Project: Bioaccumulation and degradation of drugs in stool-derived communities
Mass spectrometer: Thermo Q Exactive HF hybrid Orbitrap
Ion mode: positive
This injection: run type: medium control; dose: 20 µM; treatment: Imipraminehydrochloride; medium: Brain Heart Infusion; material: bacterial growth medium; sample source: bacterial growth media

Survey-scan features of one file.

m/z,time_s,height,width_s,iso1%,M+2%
503.253,114,6.0e5,3,-,-
382.184,114,5.9e5,2,-,-
372.213,114,5.3e5,5,-,-
360.213,114,4.8e5,4,-,-
299.197,114,4.7e5,3,-,-
372.224,114,4.3e5,2,-,-
180.113,114,4.2e5,3,-,-
261.145,114,4.1e5,7,-,-
239.150,114,4.0e5,3,-,-
325.187,114,3.9e5,2,-,-
326.171,114,3.8e5,7,-,-
343.129,114,3.6e5,2,-,-
150.077,114,3.4e5,2,-,-
118.123,114,3.3e5,13,-,-
286.155,114,3.2e5,3,-,-
232.154,115,2.5e6,3,-,-
324.203,115,2.0e6,3,15,-
237.160,115,1.6e6,3,14,-
501.271,115,1.1e6,2,-,-
329.043,115,8.4e5,5,-,-
211.108,115,6.9e5,4,-,-
140.107,115,6.7e5,3,-,-
324.129,115,6.5e5,4,-,-
196.145,115,5.8e5,3,-,-
370.070,115,5.4e5,5,-,-
431.265,115,5.0e5,3,-,-
256.133,115,3.8e5,2,-,-
225.160,115,3.8e5,6,-,-
84.045,115,3.8e5,5,-,-
388.187,115,3.3e5,4,-,-
121.065,115,4.3e6,1,17,-
507.282,115,2.3e6,3,27,-
153.041,115,2.1e6,2,-,-
169.257,115,1.3e6,2,-,-
324.064,115,1.2e6,5,17,-
165.102,115,1.1e6,3,-,-
479.212,115,1.1e6,3,29,-
287.171,115,9.9e5,4,-,-
68.130,115,8.8e5,3,-,-
66.116,115,7.8e5,3,-,-
113.071,115,7.5e5,3,-,-
266.186,115,6.7e5,3,-,-
110.060,115,5.8e5,3,-,-
312.130,115,5.3e5,3,-,-
230.115,115,4.9e5,4,-,-
739.259,115,4.8e5,2,-,-
337.224,115,4.2e5,3,-,-
84.126,115,4.1e5,2,-,-
251.101,115,4.0e5,4,-,-
234.134,115,3.8e5,4,-,-
581.365,115,3.7e5,3,-,-
133.072,115,3.3e5,2,-,-
365.182,116,3.6e6,3,20,-
203.103,116,2.7e6,5,9,-
120.081,116,2.3e6,5,-,-
206.085,116,1.9e6,3,11,-
134.071,116,1.8e6,3,-,-
128.107,116,1.7e6,3,-,-
203.049,116,8.0e5,4,-,-
511.149,116,7.9e5,3,-,-
114.055,116,6.5e5,6,-,-
275.139,116,5.7e5,4,-,-
406.197,116,5.3e5,2,-,-
265.118,116,4.1e5,5,-,-
554.213,116,4.0e5,2,-,-
202.180,116,3.9e5,3,-,-
302.171,116,3.5e5,5,-,-
152.082,116,3.3e5,5,-,-
91.055,116,3.3e5,7,-,-
222.171,116,3.3e6,3,13,-
544.241,116,1.9e6,3,31,-
427.219,116,1.8e6,3,20,-
205.064,116,1.8e6,3,-,-
264.134,116,1.6e6,6,16,-
479.262,116,1.0e6,2,-,-
295.129,116,8.4e5,4,18,-
366.202,116,6.9e5,3,-,-
573.303,116,5.7e5,3,-,-
141.066,116,5.6e5,5,-,-
144.102,116,4.8e5,12,-,-
103.055,116,4.6e5,3,-,-
449.201,116,4.2e5,4,-,-
188.139,116,4.2e5,3,-,-
701.387,116,3.6e5,3,-,-
206.103,116,3.6e5,7,-,-
339.167,116,3.4e5,5,-,-
138.091,116,4.0e6,3,8,-
473.276,116,3.6e6,3,26,-
223.144,116,8.4e5,4,-,-
604.334,116,7.0e5,3,35,-
146.129,116,4.8e5,3,-,-
641.329,116,4.5e5,4,36,-
322.187,116,4.4e5,2,-,-
338.182,116,4.3e5,4,-,-
228.134,116,3.9e5,5,-,-
631.251,116,3.6e5,2,-,-
216.123,116,3.5e5,2,-,-
566.272,116,3.4e5,2,-,-
125.071,117,3.7e6,5,-,-
86.097,117,3.1e6,4,-,-
221.103,117,1.4e6,3,-,-
392.255,117,9.9e5,4,26,-
115.087,117,6.7e5,4,-,-
230.186,117,5.8e5,3,-,-
574.286,117,4.7e5,3,-,-
572.366,117,3.9e5,3,-,-
304.174,117,3.7e5,5,-,-
262.098,117,1.6e6,2,-,-
242.186,117,1.0e6,3,-,-
151.087,117,9.1e5,3,-,-
248.140,117,4.6e5,7,-,-
150.066,117,4.3e5,3,-,-
275.160,117,4.1e5,8,-,-
443.323,117,3.8e5,5,-,-
342.181,117,3.4e5,5,-,-
257.150,117,3.2e5,9,-,-
172.108,118,2.1e6,2,7,-
175.087,118,1.8e6,2,-,-
239.175,118,1.6e6,2,13,-
475.293,118,1.0e6,5,32,-
60.058,118,7.1e5,9,-,-
184.097,118,6.3e5,2,-,-
318.218,118,6.0e5,2,-,-
160.133,118,5.5e5,5,-,-
259.104,118,5.4e5,2,-,-
245.129,118,5.0e5,8,-,-
193.097,118,4.9e5,5,-,-
248.161,118,3.6e5,6,-,-
60.064,118,2.2e6,8,-,-
211.119,118,1.4e6,3,-,-
313.155,118,1.4e6,3,18,-
117.102,118,1.2e6,2,-,-
221.092,118,9.1e5,4,-,-
283.129,118,8.1e5,2,-,-
84.056,118,6.1e5,2,-,-
208.156,118,5.0e5,2,-,-
246.134,118,4.0e5,6,-,-
90.092,119,4.8e6,2,6,-
402.308,119,2.0e6,3,26,-
298.115,119,1.2e6,3,-,-
215.049,119,1.0e6,5,-,-
147.055,119,8.4e5,3,-,-
390.176,119,5.8e5,3,-,-
177.139,119,5.3e5,3,-,-
75.069,119,4.6e5,3,-,-
512.287,119,4.3e5,2,-,-
169.097,119,3.6e6,2,11,-
200.092,119,2.3e6,3,-,-
109.076,119,1.9e6,3,-,-
554.330,119,9.6e5,4,-,-
138.103,119,8.6e5,2,-,-
280.996,119,6.1e5,5,-,-
129.683,119,3.6e5,2,-,-
130.514,119,3.4e5,2,-,-
366.237,119,3.2e5,4,-,-
285.135,119,4.3e6,2,20,-
303.134,119,1.3e6,2,-,-
299.197,119,1.2e6,4,23,-
473.345,119,8.8e5,2,25,-
541.335,119,5.5e5,3,-,-
158.092,119,4.7e5,3,-,-
213.160,119,4.5e5,7,-,-
550.196,119,3.8e5,3,-,-
212.074,119,3.7e5,5,-,-
231.145,119,3.6e5,2,-,-
62.787,120,2.9e6,2,-,-
131.095,120,2.8e6,2,-,-
252.147,120,2.7e6,2,-,-
264.171,120,2.5e6,3,14,-
441.307,120,2.1e6,4,33,-
62.788,120,2.0e6,2,-,-
594.397,120,1.8e6,2,28,-
169.061,120,1.6e6,2,-,-
71.069,120,1.2e6,2,-,-
100.051,120,1.2e6,2,-,-
625.367,120,1.1e6,2,65,22
165.102,120,9.1e5,3,-,-
351.075,120,9.0e5,2,-,-
99.056,120,8.6e5,3,-,-
110.071,120,8.2e5,2,-,-
252.170,120,7.9e5,3,-,-
198.160,120,7.4e5,2,-,-
184.144,120,6.1e5,2,-,-
164.136,120,5.9e5,28,-,-
273.132,120,5.9e5,2,-,-
215.103,120,4.8e5,4,-,-
137.141,120,4.5e5,2,-,-
291.116,120,4.2e5,2,-,-
189.102,120,4.0e5,2,-,-
223.155,120,3.5e5,3,-,-
370.208,120,1.7e6,2,25,-
518.259,120,1.7e6,3,20,-
231.113,120,1.7e6,2,-,-
186.087,120,1.4e6,2,-,-
196.097,120,1.2e6,2,-,-
333.181,120,1.1e6,2,-,-
273.160,120,9.7e5,2,-,-
352.275,120,7.7e5,2,-,-
271.144,120,6.4e5,2,-,-
158.081,120,6.3e5,8,-,-
300.155,120,6.2e5,3,-,-
362.210,120,5.6e5,3,-,-
534.233,120,5.5e5,3,-,-
839.523,120,5.4e5,2,51,-
241.155,120,5.2e5,4,-,-
390.223,120,5.1e5,3,-,-
219.124,120,4.4e5,2,-,-
124.067,120,3.9e5,3,-,-
352.165,120,3.7e5,2,-,-
81.045,120,3.6e5,3,-,-
620.351,120,3.4e5,2,-,-
200.103,121,2.8e6,3,-,-
247.119,121,1.9e6,2,12,-
362.194,121,1.6e6,3,-,-
210.112,121,1.2e6,5,-,-
552.376,121,1.1e6,7,29,-
671.413,121,7.8e5,3,28,-
588.433,121,7.8e5,3,-,-
221.128,121,7.2e5,3,-,-
116.107,121,6.2e5,12,-,-
871.492,121,4.1e5,3,-,-
148.108,121,4.0e5,5,-,-
237.123,121,4.7e6,3,13,-
139.087,121,4.3e6,3,8,-
740.455,121,3.5e6,2,39,-
627.317,121,1.2e6,3,32,-
310.187,121,9.1e5,2,-,-
607.320,121,5.6e5,2,-,-
572.345,121,5.5e5,3,-,-
470.261,121,4.5e5,7,-,-
283.165,121,3.2e5,6,-,-
223.094,121,4.6e6,2,7,-
419.215,121,3.0e6,2,-,-
239.139,121,1.3e6,3,-,-
345.111,121,8.4e5,2,-,-
267.169,121,8.2e5,3,-,-
561.313,121,7.8e5,3,23,-
366.225,121,7.7e5,1,-,-
120.066,121,6.7e5,16,-,-
128.071,121,5.4e5,18,-,-
233.059,121,4.8e5,5,-,-
113.048,121,4.6e5,2,-,-
453.282,121,4.1e5,2,-,-
152.071,121,3.8e5,2,-,-
148.061,121,3.7e5,5,-,-
612.350,121,3.4e5,3,-,-
489.365,122,4.1e6,2,31,-
303.239,122,2.9e6,2,11,-
61.296,122,2.0e6,2,-,-
452.251,122,1.9e6,5,28,-
374.171,122,1.4e6,3,23,-
61.297,122,1.3e6,2,-,-
163.123,122,1.3e6,3,-,-
246.183,122,1.2e6,3,-,-
328.166,122,1.2e6,2,18,-
127.087,122,1.2e6,3,-,-
584.321,122,9.3e5,2,30,-
287.142,122,8.2e5,2,-,-
429.307,122,6.1e5,4,-,-
717.455,122,5.3e5,2,-,-
137.071,122,5.2e5,3,-,-
400.292,122,4.6e5,7,-,-
165.114,122,4.2e5,3,-,-
408.249,122,4.1e5,6,-,-
301.155,122,3.5e5,2,-,-
118.317,122,3.4e5,2,-,-
216.098,122,2.5e6,5,-,-
891.488,122,1.8e6,5,-,-
232.118,122,1.3e6,4,-,-
644.414,122,7.1e5,3,-,-
327.239,122,7.0e5,3,-,-
692.398,122,5.8e5,2,-,-
531.329,122,5.8e5,3,-,-
244.097,122,5.4e5,2,-,-
199.072,122,5.4e5,5,-,-
240.102,122,5.0e5,3,-,-
98.060,122,3.7e5,4,-,-
251.114,122,3.5e5,2,-,-
259.129,122,3.5e5,4,-,-
434.277,122,3.3e5,4,-,-
417.250,122,3.2e5,7,-,-
445.245,123,1.3e6,4,47,-
228.171,123,1.3e6,3,-,-
540.376,123,9.2e5,3,30,-
166.134,123,7.0e5,4,-,-
332.208,123,6.6e5,2,-,-
348.156,123,6.3e5,3,-,-
228.123,123,4.2e5,3,-,-
378.239,123,2.9e6,3,22,-
126.078,123,6.3e5,2,-,-
208.108,123,3.4e5,2,-,-
436.292,123,3.3e5,2,-,-
249.091,124,1.3e6,3,-,-
401.276,124,8.3e5,5,-,-
303.134,124,7.9e5,2,-,-
496.324,124,7.3e5,3,30,-
392.182,124,6.2e5,2,-,-
228.098,124,5.9e5,3,-,-
523.361,124,5.0e5,2,-,-
268.129,124,2.2e6,3,11,12
131.118,124,1.9e6,4,-,-
498.329,124,1.6e6,3,24,-
101.071,124,6.7e5,8,-,-
324.146,124,6.4e5,2,-,-
684.372,124,4.9e5,2,-,-
678.419,124,4.8e5,3,-,-
126.066,124,4.3e5,2,-,-
240.123,124,4.1e5,3,-,-
316.187,124,3.5e5,5,-,-
892.490,124,3.3e5,4,-,-
194.093,124,4.4e6,3,9,-
140.071,124,2.8e6,2,-,-
113.071,124,2.0e6,2,-,-
192.087,124,1.7e6,3,-,-
174.124,124,1.5e6,2,-,-
155.118,124,1.3e6,2,-,-
151.087,124,1.2e6,2,-,-
282.193,124,1.1e6,2,-,-
359.208,124,8.4e5,2,-,-
185.129,124,7.5e5,3,-,-
154.109,124,5.8e5,2,-,-
174.113,124,5.3e5,3,-,-
157.097,124,4.6e5,3,-,-
385.208,124,4.4e5,8,-,-
435.261,124,4.4e5,3,-,-
635.329,124,4.2e5,2,-,-
126.092,124,3.9e5,3,-,-
352.166,124,3.8e5,2,-,-
296.197,124,3.6e5,3,-,-
243.080,124,3.5e5,4,-,-
252.109,124,3.4e5,2,-,-
436.220,124,3.4e5,2,-,-
171.113,125,3.3e6,2,-,-
210.113,125,1.5e6,3,-,-
172.097,125,1.4e6,2,-,-
239.085,125,1.3e6,2,-,-
106.087,125,9.7e5,2,-,-
270.218,125,9.6e5,2,-,-
238.119,125,9.5e5,3,-,-
415.292,125,8.9e5,3,24,-
414.224,125,8.5e5,2,-,-
532.314,125,7.6e5,2,27,-
172.108,125,5.4e5,3,-,-
183.649,125,4.7e5,2,-,-
288.101,125,4.6e5,3,-,-
150.066,125,4.2e5,2,-,-
314.092,125,3.9e6,2,12,-
377.146,125,2.4e6,2,15,-
273.127,125,2.2e6,3,15,-
388.292,125,1.4e6,3,-,-
319.166,125,1.2e6,3,-,-
143.118,125,8.0e5,3,-,-
337.224,125,8.0e5,3,-,-
708.430,125,6.0e5,2,-,-
447.260,125,6.0e5,8,-,-
247.129,125,5.5e5,5,-,-
285.156,125,5.3e5,2,-,-
252.182,126,1.1e6,2,-,-
176.128,126,9.3e5,2,-,-
355.187,126,4.4e5,5,-,-
304.202,126,4.1e5,2,-,-
643.382,126,4.0e5,2,-,-
238.108,126,3.8e5,3,-,-
269.088,126,4.4e6,3,13,-
132.113,126,4.0e6,2,-,-
485.345,126,2.9e6,3,24,-
215.139,126,1.2e6,3,-,-
199.144,126,1.2e6,4,-,-
159.113,126,1.2e6,2,-,-
147.077,126,8.6e5,2,-,-
218.139,126,5.7e5,3,-,-
226.155,126,5.4e5,2,-,-
280.166,126,4.9e5,5,-,-
154.098,126,4.9e5,3,-,-
205.097,126,3.8e5,3,-,-
215.085,126,3.7e5,2,-,-
230.114,127,4.8e6,3,-,-
564.351,127,1.6e6,2,-,-
443.250,127,1.1e6,3,-,-
449.274,127,9.1e5,3,-,-
739.413,127,8.3e5,2,-,-
82.053,127,6.0e5,3,-,-
407.239,127,3.3e6,3,-,-
503.200,127,2.3e6,2,-,-
234.112,127,1.7e6,2,-,-
576.351,127,1.3e6,2,-,-
335.044,127,1.2e6,4,-,-
256.202,127,1.2e6,2,-,-
207.124,127,7.8e5,3,-,-
245.128,127,5.6e5,2,-,-
249.160,127,5.3e5,3,-,-
459.263,127,5.0e5,6,-,-
210.058,127,4.1e5,5,-,-
119.090,127,3.4e5,14,-,-
110.072,127,2.7e6,2,-,-
562.335,127,1.7e6,2,39,-
150.078,127,1.1e6,2,-,-
271.165,127,1.0e6,3,-,-
673.319,127,1.0e6,3,40,-
213.087,127,9.7e5,3,-,-
